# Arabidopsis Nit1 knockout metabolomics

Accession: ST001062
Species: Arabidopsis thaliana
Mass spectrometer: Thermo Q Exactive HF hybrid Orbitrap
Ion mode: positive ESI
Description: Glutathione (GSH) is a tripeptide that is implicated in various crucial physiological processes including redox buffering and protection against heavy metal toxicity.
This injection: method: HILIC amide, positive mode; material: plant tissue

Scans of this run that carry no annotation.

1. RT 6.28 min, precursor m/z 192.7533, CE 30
Mass: 80.002,105.070,133.065,161.060
int: 43,241,476,999

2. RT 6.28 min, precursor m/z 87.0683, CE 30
Mass: 63.424,70.065,84.251
int: 299,999,236

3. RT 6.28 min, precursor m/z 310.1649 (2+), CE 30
Mass: 58.066,59.073,60.081,62.770,92.552,114.565,126.068,144.102,175.039,207.065,229.132,251.092,252.095,280.123,310.165,332.126,333.130
int: 13,38,11,11,14,38,35,19,24,32,11,999,82,16,721,116,14

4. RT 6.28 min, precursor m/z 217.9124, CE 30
Mass: 114.091
int: 999

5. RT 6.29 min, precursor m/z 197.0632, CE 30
Mass: 100.076,101.079,115.095,153.041,197.067
int: 19,48,26,9,999

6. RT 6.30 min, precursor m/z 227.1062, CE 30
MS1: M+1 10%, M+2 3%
Mass: 196.064
int: 999

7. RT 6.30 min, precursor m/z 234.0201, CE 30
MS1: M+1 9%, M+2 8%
Mass: 234.020
int: 999

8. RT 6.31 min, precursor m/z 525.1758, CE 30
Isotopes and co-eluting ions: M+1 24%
Mass: 150.055,168.066,312.108,330.118
int: 840,999,11,69

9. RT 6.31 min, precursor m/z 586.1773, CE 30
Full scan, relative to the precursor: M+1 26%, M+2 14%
Mass: 196.064,214.683,391.120
int: 999,16,52

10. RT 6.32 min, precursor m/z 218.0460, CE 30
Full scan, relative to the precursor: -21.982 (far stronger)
Mass: 114.092,218.046
int: 21,999

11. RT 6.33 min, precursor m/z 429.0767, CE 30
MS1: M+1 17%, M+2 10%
Mass: 234.020
int: 999

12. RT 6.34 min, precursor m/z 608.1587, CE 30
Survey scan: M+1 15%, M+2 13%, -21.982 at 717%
Mass: 218.046,413.103
int: 999,76

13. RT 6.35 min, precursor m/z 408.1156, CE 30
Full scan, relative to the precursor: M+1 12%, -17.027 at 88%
Mass: 152.057,408.115
int: 999,131

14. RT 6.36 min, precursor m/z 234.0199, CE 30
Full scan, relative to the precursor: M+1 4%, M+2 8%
Mass: 216.922,234.020
int: 12,999

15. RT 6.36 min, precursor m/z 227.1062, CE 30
Mass: 196.064
int: 999

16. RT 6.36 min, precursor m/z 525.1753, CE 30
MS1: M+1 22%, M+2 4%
Mass: 150.055,168.066,312.107,330.118
int: 759,999,13,77

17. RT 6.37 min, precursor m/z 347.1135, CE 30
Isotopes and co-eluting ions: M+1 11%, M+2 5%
Mass: 152.057,196.064
int: 999,55

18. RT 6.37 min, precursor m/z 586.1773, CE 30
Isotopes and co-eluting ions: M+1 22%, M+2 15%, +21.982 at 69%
Mass: 196.064,391.120
int: 999,63

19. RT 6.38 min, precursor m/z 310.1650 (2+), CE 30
Mass: 58.065,59.073,92.552,104.107,114.565,126.068,144.102,170.057,175.039,185.141,207.065,225.076,229.131,251.091,252.095,310.165,332.125,333.129
int: 50,118,53,15,116,120,62,32,26,33,39,17,41,999,80,792,384,45

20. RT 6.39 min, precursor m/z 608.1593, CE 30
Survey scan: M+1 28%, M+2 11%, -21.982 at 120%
Mass: 218.046,413.102
int: 999,75

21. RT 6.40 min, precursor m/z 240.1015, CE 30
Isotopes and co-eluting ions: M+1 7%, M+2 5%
Mass: 85.028,171.820,196.043,196.064,240.102
int: 16,14,23,999,388

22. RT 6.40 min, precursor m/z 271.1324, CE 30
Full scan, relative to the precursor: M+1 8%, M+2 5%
Mass: 58.065,76.076,196.064,271.132
int: 221,935,999,20

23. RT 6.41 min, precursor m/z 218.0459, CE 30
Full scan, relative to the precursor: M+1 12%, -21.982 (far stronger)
Mass: 114.091,218.046
int: 21,999

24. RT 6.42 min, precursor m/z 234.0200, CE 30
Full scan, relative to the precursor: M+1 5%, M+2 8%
Mass: 234.020
int: 999

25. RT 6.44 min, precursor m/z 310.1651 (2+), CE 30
Mass: 58.065,59.073,92.552,114.565,115.086,126.068,144.102,170.058,175.039,185.141,207.065,212.986,229.131,251.092,252.095,310.165,332.126,333.129
int: 56,154,75,166,18,146,82,39,19,50,28,26,66,752,67,999,502,66

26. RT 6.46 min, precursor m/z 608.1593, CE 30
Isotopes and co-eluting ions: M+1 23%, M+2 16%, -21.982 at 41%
Mass: 218.046,413.102
int: 999,79

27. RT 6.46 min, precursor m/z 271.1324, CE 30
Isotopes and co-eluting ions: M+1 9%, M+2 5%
Mass: 58.065,76.076,196.064,271.133
int: 230,949,999,18

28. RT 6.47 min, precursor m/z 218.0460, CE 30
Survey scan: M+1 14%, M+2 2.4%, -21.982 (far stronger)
Mass: 114.092,218.046
int: 18,999

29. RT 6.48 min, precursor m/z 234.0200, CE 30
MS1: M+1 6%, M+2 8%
Mass: 179.063,234.020
int: 5,999

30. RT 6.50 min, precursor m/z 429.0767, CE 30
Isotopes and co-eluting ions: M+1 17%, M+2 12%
Mass: 213.117,234.020,234.042
int: 70,999,15
